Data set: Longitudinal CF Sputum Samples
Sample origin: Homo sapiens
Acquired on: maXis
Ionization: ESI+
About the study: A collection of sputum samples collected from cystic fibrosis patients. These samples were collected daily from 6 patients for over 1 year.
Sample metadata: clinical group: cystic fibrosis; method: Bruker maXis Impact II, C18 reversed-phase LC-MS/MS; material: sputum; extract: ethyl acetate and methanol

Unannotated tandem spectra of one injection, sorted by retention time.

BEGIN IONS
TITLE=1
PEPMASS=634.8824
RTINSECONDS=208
201.1216 49
229.1182 22
280.1311 16
285.1912 18
357.1775 37
398.2745 32
471.2185 23
619.2752 19
633.3312 25
634.8766 100
END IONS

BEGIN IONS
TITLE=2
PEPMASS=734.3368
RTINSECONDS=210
129.1009 8
240.1319 4
244.1301 4
294.1815 4
528.2286 3
702.3420 5
731.3679 7
731.4188 5
732.3599 7
734.3359 100
END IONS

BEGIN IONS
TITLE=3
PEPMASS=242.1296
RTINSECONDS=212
115.0527 71
116.0616 100
117.0615 10
130.0656 11
132.0809 14
133.0861 19
151.0279 16
153.0316 19
168.0564 49
170.0531 13
END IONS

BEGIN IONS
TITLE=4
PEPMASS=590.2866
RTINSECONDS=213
136.0747 99
182.0798 100
193.0966 29
201.1212 28
239.1040 98
293.1101 54
350.1355 48
421.2162 41
439.2265 62
440.2270 30
END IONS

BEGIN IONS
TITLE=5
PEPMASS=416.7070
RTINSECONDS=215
110.0703 30
120.0777 35
136.0729 23
168.0547 27
201.1217 100
212.1063 54
263.1379 61
277.1428 27
405.2253 25
416.7092 46
END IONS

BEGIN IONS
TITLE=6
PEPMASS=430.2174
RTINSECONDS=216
120.0778 49
129.1034 40
159.0868 34
173.1250 92
188.0709 39
201.1203 95
205.0933 25
215.1396 37
229.1534 100
386.2396 43
END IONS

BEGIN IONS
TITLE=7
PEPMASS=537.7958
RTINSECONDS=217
120.0788 38
187.1438 85
215.1395 33
243.1321 43
249.1558 33
259.0919 85
261.1428 29
263.1366 42
279.1687 100
362.1720 29
END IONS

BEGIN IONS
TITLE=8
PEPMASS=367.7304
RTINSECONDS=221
110.0696 22
120.0793 13
157.1319 23
162.0999 10
166.0598 29
207.1251 24
209.1004 12
235.1167 100
236.1205 15
306.1553 27
END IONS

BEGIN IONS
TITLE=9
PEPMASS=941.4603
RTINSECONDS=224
211.1412 14
298.1725 14
374.2056 28
503.2466 43
531.2101 25
574.3253 13
703.3635 22
741.3429 100
742.3497 53
941.4602 51
END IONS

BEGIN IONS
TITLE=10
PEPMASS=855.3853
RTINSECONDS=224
239.1004 37
531.1978 33
576.7930 16
736.3288 47
736.8420 21
741.3513 39
742.3399 31
764.8535 16
853.4086 17
855.3818 100
END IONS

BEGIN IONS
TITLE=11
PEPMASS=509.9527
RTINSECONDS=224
120.0788 29
129.1030 21
136.0741 17
166.0878 16
201.1228 100
215.1367 16
229.1169 31
229.1539 31
281.1136 47
344.1452 19
END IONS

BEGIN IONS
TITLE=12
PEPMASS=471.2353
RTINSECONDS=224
120.0792 65
129.1013 45
136.0762 57
173.1268 64
183.1444 56
201.1207 39
215.1391 88
229.1150 37
231.1680 34
243.1338 100
END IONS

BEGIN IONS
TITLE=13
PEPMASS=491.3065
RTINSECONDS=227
86.0973 25
129.1029 17
173.0952 14
201.1210 21
203.1364 19
217.1382 19
263.1366 100
284.1218 41
383.2748 19
468.3596 17
END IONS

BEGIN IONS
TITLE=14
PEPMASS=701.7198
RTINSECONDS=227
159.0956 12
215.1348 13
229.1532 25
426.2028 13
673.0479 9
683.4069 9
695.7003 10
696.0414 8
699.8469 11
701.7139 100
END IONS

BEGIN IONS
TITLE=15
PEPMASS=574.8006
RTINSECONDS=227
120.0778 40
166.0858 29
235.1063 22
406.2375 22
492.2640 26
494.2787 23
502.7705 100
503.2751 59
503.7775 30
574.8049 36
END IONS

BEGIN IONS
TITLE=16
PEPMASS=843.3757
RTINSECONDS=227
229.1550 15
452.2594 12
587.2911 13
694.9957 11
769.3232 11
840.3982 16
840.8737 11
841.3796 16
841.4434 11
843.3795 100
END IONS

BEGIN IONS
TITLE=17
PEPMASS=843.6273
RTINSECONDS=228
229.1509 26
455.2504 14
617.3028 12
709.3343 11
832.3953 10
836.8839 11
839.3710 18
840.1105 16
841.2927 10
843.6227 100
END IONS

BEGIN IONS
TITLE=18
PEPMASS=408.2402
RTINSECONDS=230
104.0533 18
120.0795 24
183.1520 32
201.1162 17
237.1291 17
254.1585 24
326.1700 100
351.6985 20
367.2560 24
401.2296 36
END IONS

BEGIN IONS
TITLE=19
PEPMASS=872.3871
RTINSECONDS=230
279.1318 27
415.2518 26
502.2842 30
741.3453 28
769.3368 34
807.8538 20
868.8778 20
869.6238 28
869.8887 28
872.3876 100
END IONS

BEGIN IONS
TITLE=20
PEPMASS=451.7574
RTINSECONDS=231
173.1274 100
174.1306 10
201.1211 11
202.0824 8
230.0763 10
237.1340 11
254.1600 31
351.6987 18
384.2033 9
401.2292 20
END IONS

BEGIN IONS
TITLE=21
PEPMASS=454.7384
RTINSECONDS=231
173.1274 100
174.1293 18
201.1236 19
229.1537 17
237.1345 12
254.1593 32
302.1707 13
351.6974 11
401.2295 19
451.2278 12
END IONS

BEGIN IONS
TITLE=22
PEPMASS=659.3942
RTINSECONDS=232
229.1525 27
287.1326 16
299.1678 23
362.2056 19
375.1989 25
415.2182 100
500.3021 16
528.3015 39
657.3660 34
659.3942 78
END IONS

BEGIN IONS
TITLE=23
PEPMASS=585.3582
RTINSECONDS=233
86.0968 17
143.1173 18
173.1285 31
200.1028 14
201.1204 40
215.1378 100
258.1415 67
297.1566 17
325.1865 20
343.2302 25
END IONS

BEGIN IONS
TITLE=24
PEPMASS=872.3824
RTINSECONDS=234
843.3760 2
843.6275 3
844.1287 2
861.1325 2
861.6362 2
869.6193 2
869.8787 2
870.1161 3
870.6202 3
872.3827 100
END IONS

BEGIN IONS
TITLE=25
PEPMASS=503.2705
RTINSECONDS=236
169.0948 36
186.1222 50
201.1196 67
214.1225 39
230.0733 55
312.1147 34
329.1447 100
397.2077 33
417.2431 51
451.2295 59
END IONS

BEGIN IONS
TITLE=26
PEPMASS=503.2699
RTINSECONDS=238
136.0737 35
197.0955 47
201.1209 100
214.1151 57
229.1527 43
230.0748 47
288.2017 37
329.1484 67
397.2097 68
417.2459 48
END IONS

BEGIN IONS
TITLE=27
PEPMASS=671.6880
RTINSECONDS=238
120.0792 21
130.0651 15
136.0748 12
159.0894 13
263.1378 100
264.1415 13
669.0968 10
669.2949 17
669.4955 16
669.7000 10
END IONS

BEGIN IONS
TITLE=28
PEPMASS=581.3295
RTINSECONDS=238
129.1015 48
186.1236 18
187.1051 15
201.1182 17
226.1136 14
229.1609 17
242.1458 16
426.2739 15
556.7875 21
581.3291 100
END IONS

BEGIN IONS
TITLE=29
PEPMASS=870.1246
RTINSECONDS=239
279.1310 100
280.1354 23
359.1679 10
780.0951 15
843.3758 18
843.6245 16
843.8723 24
861.3947 11
868.3931 10
870.1243 51
END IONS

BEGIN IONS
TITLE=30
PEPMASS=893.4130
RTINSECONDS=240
244.1283 100
245.1296 15
429.2698 28
516.2992 17
729.3778 14
796.3538 22
797.3469 15
857.4171 30
889.3947 18
891.4750 23
END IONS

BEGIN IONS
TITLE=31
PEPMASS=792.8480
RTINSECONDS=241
229.1537 100
230.1548 14
263.1405 8
328.2322 5
455.1699 9
559.2321 10
584.2247 5
699.2408 13
700.2497 6
787.3710 5
END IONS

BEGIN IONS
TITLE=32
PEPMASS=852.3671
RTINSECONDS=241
229.1497 13
807.9943 54
843.3777 21
843.6254 18
843.8665 15
844.1257 22
844.9388 13
850.0455 14
850.1324 13
852.3658 100
END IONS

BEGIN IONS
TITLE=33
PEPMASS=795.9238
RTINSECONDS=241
229.1545 100
230.1546 13
263.1383 14
455.1773 6
559.2361 10
585.3036 12
586.3051 5
699.2466 7
787.3746 6
795.9228 19
END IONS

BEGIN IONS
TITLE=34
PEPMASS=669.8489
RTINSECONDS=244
120.0786 16
166.0840 10
226.1140 6
263.1379 100
264.1405 10
313.1530 13
323.1711 8
374.1741 5
539.2458 5
585.2956 8
END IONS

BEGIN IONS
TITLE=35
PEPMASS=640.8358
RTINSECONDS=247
129.1029 21
229.1157 16
229.1571 49
263.1387 100
342.2017 33
413.2391 19
529.2640 14
585.3049 28
586.3012 15
638.6937 15
END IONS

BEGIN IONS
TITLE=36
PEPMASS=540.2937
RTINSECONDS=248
120.0789 13
173.1284 24
212.1036 13
263.1383 100
264.1404 13
297.1538 32
325.1494 26
326.1514 10
355.9662 14
453.2468 15
END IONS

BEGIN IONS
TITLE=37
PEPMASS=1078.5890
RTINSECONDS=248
438.2480 11
453.2422 20
454.2444 17
524.2758 19
641.3586 100
642.3696 17
762.4117 34
763.4155 18
843.3680 12
961.5067 16
END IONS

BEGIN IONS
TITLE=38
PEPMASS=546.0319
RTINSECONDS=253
120.0802 22
159.0897 100
187.0853 18
201.1227 16
301.1555 33
318.1824 21
385.1511 28
395.1329 18
413.1439 27
515.2496 16
END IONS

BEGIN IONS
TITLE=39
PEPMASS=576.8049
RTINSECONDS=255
120.0799 53
136.0770 17
219.1482 100
247.1428 39
362.2021 23
454.2358 15
476.2120 14
511.2538 13
564.3205 34
576.8021 21
END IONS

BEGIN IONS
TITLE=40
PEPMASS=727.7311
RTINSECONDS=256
187.1434 100
188.1459 21
215.1378 51
216.1402 5
330.1674 22
375.1635 8
377.1428 9
557.8384 6
657.3851 5
727.7261 47
END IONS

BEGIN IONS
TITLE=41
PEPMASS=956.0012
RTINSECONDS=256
116.0694 42
318.1443 40
458.2413 28
583.2935 30
614.3262 23
627.3343 19
729.3911 100
730.3939 57
742.3766 35
876.4816 19
END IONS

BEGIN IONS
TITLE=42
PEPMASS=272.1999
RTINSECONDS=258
147.0805 48
158.0704 13
159.0788 23
171.0798 56
173.0916 28
198.1033 29
199.1084 11
213.1262 100
215.1443 41
272.2014 37
END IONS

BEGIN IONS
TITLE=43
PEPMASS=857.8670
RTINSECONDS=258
187.1453 13
287.1786 13
675.1188 13
685.8451 16
721.8582 14
825.1798 13
847.2763 17
851.5886 25
856.3602 17
857.8675 100
END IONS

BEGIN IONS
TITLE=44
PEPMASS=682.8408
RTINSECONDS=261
120.0796 7
136.0769 6
229.1217 6
229.1612 5
263.1381 100
264.1407 13
500.2410 5
559.1998 4
601.1927 4
655.3503 5
END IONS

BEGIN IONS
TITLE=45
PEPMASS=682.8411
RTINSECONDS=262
120.0814 9
187.1085 9
215.1350 10
263.1365 100
264.1415 22
405.1797 10
490.2573 8
525.2480 10
541.2640 10
610.5563 7
END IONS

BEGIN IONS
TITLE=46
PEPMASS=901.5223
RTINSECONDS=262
415.2209 37
500.3159 19
528.3109 47
623.3665 16
641.3873 40
642.3804 23
649.2432 15
770.4344 43
771.4257 24
901.5217 100
END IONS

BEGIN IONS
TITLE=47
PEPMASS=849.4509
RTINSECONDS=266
234.1158 13
508.2365 20
509.2402 12
621.3530 17
780.3569 13
790.9043 13
808.0010 37
809.0129 16
847.4494 20
849.4476 100
END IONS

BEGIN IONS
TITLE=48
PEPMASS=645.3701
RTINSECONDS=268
120.0786 16
229.1567 47
230.1572 12
277.1535 11
475.2562 12
531.3078 18
539.3317 12
613.2931 12
635.4596 11
645.3629 100
END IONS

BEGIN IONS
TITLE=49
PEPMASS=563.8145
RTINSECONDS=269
111.0783 49
160.0765 51
173.1231 53
187.0943 51
351.6987 100
357.1823 56
397.2386 81
398.2715 57
407.2246 61
528.3517 62
END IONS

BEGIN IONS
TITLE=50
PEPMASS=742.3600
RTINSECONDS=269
189.0851 24
474.2542 20
609.3367 15
677.8258 16
733.8436 15
734.3474 23
734.6578 16
740.3569 18
740.6338 15
742.3662 100
END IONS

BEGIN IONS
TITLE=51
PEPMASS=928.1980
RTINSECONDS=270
397.9447 8
589.2345 9
739.8338 15
742.7593 10
869.4015 8
924.0212 8
924.7872 8
925.0248 9
926.0185 8
928.1937 100
END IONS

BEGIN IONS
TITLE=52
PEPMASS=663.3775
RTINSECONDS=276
173.1299 32
212.1009 58
375.1692 35
442.2653 100
488.2511 60
489.2574 28
509.2774 37
587.3149 70
588.3201 23
591.3480 28
END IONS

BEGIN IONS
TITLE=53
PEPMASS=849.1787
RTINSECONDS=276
187.1047 40
229.1503 15
300.1884 21
523.5678 15
748.7096 13
750.7767 14
774.3832 19
807.9937 100
809.0122 24
846.4149 15
END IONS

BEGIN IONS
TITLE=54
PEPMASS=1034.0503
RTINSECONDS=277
215.1427 37
781.9564 19
818.0938 15
886.8332 14
909.7978 17
947.0085 21
960.0925 18
1004.4274 15
1014.5161 15
1034.0508 100
END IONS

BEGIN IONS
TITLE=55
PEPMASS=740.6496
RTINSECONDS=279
161.0974 35
201.0673 34
246.0908 100
417.2489 54
462.1839 52
480.1932 38
564.3107 69
565.3161 42
579.2563 44
734.3633 42
END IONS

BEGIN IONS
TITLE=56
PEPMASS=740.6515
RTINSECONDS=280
215.1449 34
229.0703 56
246.0935 54
333.1165 100
564.3077 37
585.2112 32
592.2411 32
642.3955 44
725.4202 36
733.8817 44
END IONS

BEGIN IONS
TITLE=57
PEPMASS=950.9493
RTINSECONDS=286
145.0304 9
265.1138 15
363.1620 17
449.2533 9
751.3964 12
782.8979 11
795.0176 11
820.9771 10
947.9108 9
950.9562 100
END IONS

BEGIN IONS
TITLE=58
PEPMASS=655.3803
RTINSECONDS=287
86.0950 45
212.1027 40
246.0889 33
359.1742 100
360.1767 32
442.2661 86
443.2677 35
472.2582 76
571.3303 49
572.3355 31
END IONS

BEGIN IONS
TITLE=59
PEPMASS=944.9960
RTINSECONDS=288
568.2318 26
739.3929 27
789.1715 24
809.3611 28
834.0861 30
845.7960 34
906.9656 27
909.2293 26
942.9044 43
945.0002 100
END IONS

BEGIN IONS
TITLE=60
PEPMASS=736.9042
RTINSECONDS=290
86.0958 11
201.1224 12
254.1466 12
478.7102 11
527.7831 13
538.2301 10
594.1302 12
614.8187 11
680.3760 11
736.9042 100
END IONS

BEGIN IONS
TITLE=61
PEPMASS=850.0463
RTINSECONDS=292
86.0940 9
133.0868 9
229.1164 11
229.1546 17
270.1447 10
614.8098 11
623.8198 11
670.4076 13
736.9179 13
807.9930 100
END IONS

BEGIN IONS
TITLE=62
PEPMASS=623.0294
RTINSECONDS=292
120.0788 32
129.1033 36
133.0841 37
158.0825 34
169.0891 37
199.1769 35
393.9773 37
540.0040 100
573.7946 40
623.0259 87
END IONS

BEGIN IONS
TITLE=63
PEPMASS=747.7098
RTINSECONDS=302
104.0518 25
201.0680 22
229.0643 37
246.0893 61
333.1224 41
703.3823 25
741.3680 18
741.6999 25
742.0282 33
747.7117 100
END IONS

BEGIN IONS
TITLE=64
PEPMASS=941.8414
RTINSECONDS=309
450.2383 100
524.2188 33
563.3215 56
662.3887 67
663.3742 36
775.4955 49
837.9000 34
890.3804 34
928.9259 41
941.8396 87
END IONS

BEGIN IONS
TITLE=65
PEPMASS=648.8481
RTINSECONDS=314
86.0981 19
136.0765 22
157.1329 13
173.1257 14
457.7401 18
609.5766 14
611.3425 14
615.3006 13
620.3158 13
648.8491 100
END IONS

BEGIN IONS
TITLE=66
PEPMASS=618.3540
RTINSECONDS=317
110.0710 48
120.0795 49
185.1669 100
231.1684 88
232.1705 53
254.1493 52
263.1377 52
503.2722 85
519.2211 57
552.8073 59
END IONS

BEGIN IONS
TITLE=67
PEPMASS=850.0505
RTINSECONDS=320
130.0691 14
136.0748 12
187.1027 14
386.2382 12
485.9467 12
729.3935 12
808.0015 100
808.1014 12
809.0182 26
848.4808 11
END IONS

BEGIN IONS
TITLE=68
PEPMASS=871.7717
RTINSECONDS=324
176.0907 13
203.0776 10
260.1066 15
655.3782 10
748.0449 11
776.0824 10
867.8718 12
868.2211 10
868.9536 11
871.7700 100
END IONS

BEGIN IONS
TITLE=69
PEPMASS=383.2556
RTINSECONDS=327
109.1028 69
140.0399 57
141.1108 66
149.1287 63
185.1042 76
191.0462 60
191.1132 62
268.1770 100
314.2184 82
374.2456 78
END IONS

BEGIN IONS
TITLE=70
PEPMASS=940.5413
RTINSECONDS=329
155.0346 82
257.1107 100
267.2273 83
420.1801 74
591.8895 86
808.5020 72
841.4237 79
842.8210 71
872.7051 69
937.5466 92
END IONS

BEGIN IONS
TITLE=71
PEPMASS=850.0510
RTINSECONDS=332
84.0530 9
190.0519 13
542.8026 12
552.2263 12
583.3594 10
777.0705 9
807.9982 100
809.0040 22
811.0101 9
833.3891 11
END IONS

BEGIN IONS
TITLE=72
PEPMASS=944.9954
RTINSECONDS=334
201.1250 30
267.1260 26
273.1358 27
436.2653 28
634.9041 28
694.8290 29
752.8990 28
779.1747 26
895.2912 30
944.9976 100
END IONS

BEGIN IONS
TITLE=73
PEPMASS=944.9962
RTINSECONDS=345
136.0757 100
239.0478 56
501.7867 58
530.2349 52
589.8809 54
618.8806 62
635.0234 54
655.1324 65
815.8820 58
911.5719 57
END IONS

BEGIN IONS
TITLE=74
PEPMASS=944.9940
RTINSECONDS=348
129.1011 67
136.0791 66
171.1096 31
173.1294 34
201.1193 38
253.1364 40
654.8901 30
682.7056 32
924.5230 34
944.9865 100
END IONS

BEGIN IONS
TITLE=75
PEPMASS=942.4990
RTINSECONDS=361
245.1417 70
462.2535 77
562.2643 81
610.8260 72
789.6386 66
831.4785 82
911.9736 66
925.1389 79
936.1606 100
942.4965 77
END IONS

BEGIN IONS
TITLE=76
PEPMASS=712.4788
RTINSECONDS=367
136.0736 10
156.0864 4
176.0646 4
250.2541 21
277.0910 5
280.2632 100
281.2625 17
437.1923 21
438.2014 7
595.4005 4
END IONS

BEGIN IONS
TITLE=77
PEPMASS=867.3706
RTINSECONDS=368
143.1026 1
187.1083 2
437.1919 5
438.1934 3
453.1670 100
454.1709 27
455.1631 11
513.2568 1
702.3521 1
789.7767 2
END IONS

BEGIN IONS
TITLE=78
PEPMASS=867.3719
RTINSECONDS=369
248.2416 3
331.2092 3
339.2974 3
437.1882 5
453.1695 100
454.1711 23
455.1699 12
605.5565 3
750.4343 4
816.2073 3
END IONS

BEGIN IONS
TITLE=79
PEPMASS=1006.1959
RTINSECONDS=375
136.0753 18
283.1282 70
343.2029 25
414.1666 100
415.1715 26
513.2383 32
964.4987 15
964.8367 18
1004.1962 21
1004.5162 34
END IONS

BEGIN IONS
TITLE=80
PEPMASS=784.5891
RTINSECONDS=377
129.0536 10
184.0736 100
185.0750 23
240.0945 11
318.3168 10
439.2281 9
553.3410 8
603.5366 18
616.0334 10
689.1326 10
END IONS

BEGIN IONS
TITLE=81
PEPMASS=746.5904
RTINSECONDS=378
119.0900 9
131.0839 12
184.0726 100
304.1508 10
385.2827 10
605.5469 47
606.5482 29
661.8673 9
668.4167 11
680.6857 9
END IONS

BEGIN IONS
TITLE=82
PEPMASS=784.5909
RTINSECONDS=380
184.0733 100
185.0834 10
199.1838 11
339.2864 18
351.2425 11
389.3179 9
447.1894 11
601.5125 14
603.5306 21
605.5515 12
END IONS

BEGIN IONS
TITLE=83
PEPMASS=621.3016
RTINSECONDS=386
97.0637 66
141.1262 70
259.1998 57
259.2238 57
295.1514 59
361.2713 100
455.8209 54
498.2007 52
540.0402 51
558.0152 78
END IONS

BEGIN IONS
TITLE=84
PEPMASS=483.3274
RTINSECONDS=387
104.1065 17
109.1003 3
124.9994 9
140.0650 3
184.0724 100
185.0779 6
258.1126 4
299.2564 4
311.2505 10
339.2953 3
END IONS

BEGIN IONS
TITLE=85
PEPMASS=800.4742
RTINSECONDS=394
109.1039 5
184.0722 32
264.2680 6
282.0956 5
282.2786 100
283.2807 28
300.2883 8
301.2934 6
361.2762 6
615.2729 5
END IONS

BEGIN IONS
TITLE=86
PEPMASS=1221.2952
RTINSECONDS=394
104.1070 9
282.2756 100
283.2816 28
291.1206 7
300.2898 67
403.1743 6
403.2874 6
559.2615 6
1114.0624 7
1205.5978 6
END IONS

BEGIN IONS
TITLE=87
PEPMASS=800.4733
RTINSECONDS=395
184.0702 38
235.1099 6
264.2708 7
282.2792 100
283.2833 14
300.2845 7
301.2833 6
328.1579 5
605.5360 6
798.5098 11
END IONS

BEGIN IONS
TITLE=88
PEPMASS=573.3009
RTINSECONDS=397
98.9855 14
130.1052 9
155.0107 23
184.0735 52
185.0763 10
313.2722 100
313.3135 12
314.2785 29
409.2058 8
570.2678 8
END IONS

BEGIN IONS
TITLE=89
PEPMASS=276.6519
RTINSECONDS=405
86.0937 14
104.1058 29
112.9944 22
184.0712 100
190.9669 13
192.9588 19
198.9671 37
216.9804 40
228.9728 24
258.0391 15
END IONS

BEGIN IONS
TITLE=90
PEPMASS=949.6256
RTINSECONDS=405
104.1038 5
105.1088 3
184.0763 4
478.3287 11
496.3387 100
497.3422 27
518.3244 9
519.3358 5
610.3179 3
700.3660 3
END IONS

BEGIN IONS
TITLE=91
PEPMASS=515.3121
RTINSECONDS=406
104.1053 30
105.1086 4
146.9817 9
313.2698 8
339.2843 3
459.2463 100
460.2471 6
475.2086 3
478.3289 7
515.3111 11
END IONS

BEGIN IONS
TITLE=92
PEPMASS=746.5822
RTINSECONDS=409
95.0856 6
124.9968 7
184.0721 100
185.0757 10
185.1647 7
239.1762 6
290.1103 6
605.5456 40
606.5430 18
607.5557 11
END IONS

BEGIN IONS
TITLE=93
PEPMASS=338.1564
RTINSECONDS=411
128.0463 6
144.0495 7
166.0614 7
171.0761 10
172.0415 63
190.0479 100
191.0544 20
232.1165 6
264.0803 6
319.1429 20
END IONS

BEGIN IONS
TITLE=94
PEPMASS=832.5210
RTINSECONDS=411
146.9793 5
184.0738 5
337.1541 100
338.1574 19
339.1602 6
393.2182 17
394.2145 8
397.2683 4
415.1955 4
440.3028 6
END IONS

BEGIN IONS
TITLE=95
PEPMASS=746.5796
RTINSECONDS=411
123.0427 6
184.0722 100
249.2447 6
265.2557 9
308.2880 10
310.3101 6
341.3069 6
415.2015 7
605.5481 58
606.5527 20
END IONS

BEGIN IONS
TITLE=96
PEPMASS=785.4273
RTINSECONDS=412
124.9978 6
184.0723 100
185.0739 7
337.1540 89
338.1616 19
339.1605 4
393.2198 15
394.2181 9
603.5333 13
604.5331 6
END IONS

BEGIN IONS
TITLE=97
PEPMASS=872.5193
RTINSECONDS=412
204.0851 4
337.1538 100
338.1584 23
339.2834 8
393.2158 21
394.2226 6
462.3044 7
480.3063 10
482.3576 23
483.3716 4
END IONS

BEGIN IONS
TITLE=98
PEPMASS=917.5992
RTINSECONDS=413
339.2870 36
340.2894 12
419.2575 7
438.2960 38
439.2972 11
462.2967 17
480.3071 93
481.3099 21
482.3585 100
483.3623 12
END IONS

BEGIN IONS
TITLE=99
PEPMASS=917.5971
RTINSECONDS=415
339.2876 34
438.2966 31
462.2888 12
480.3119 34
480.3424 49
482.2560 18
482.3592 100
483.3608 19
522.3513 12
523.3575 13
END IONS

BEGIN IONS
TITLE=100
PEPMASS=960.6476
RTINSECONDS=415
104.1056 4
184.0721 11
339.2846 3
438.2913 6
480.3432 10
482.3644 6
504.3447 5
522.3541 100
523.3588 37
524.3661 6
END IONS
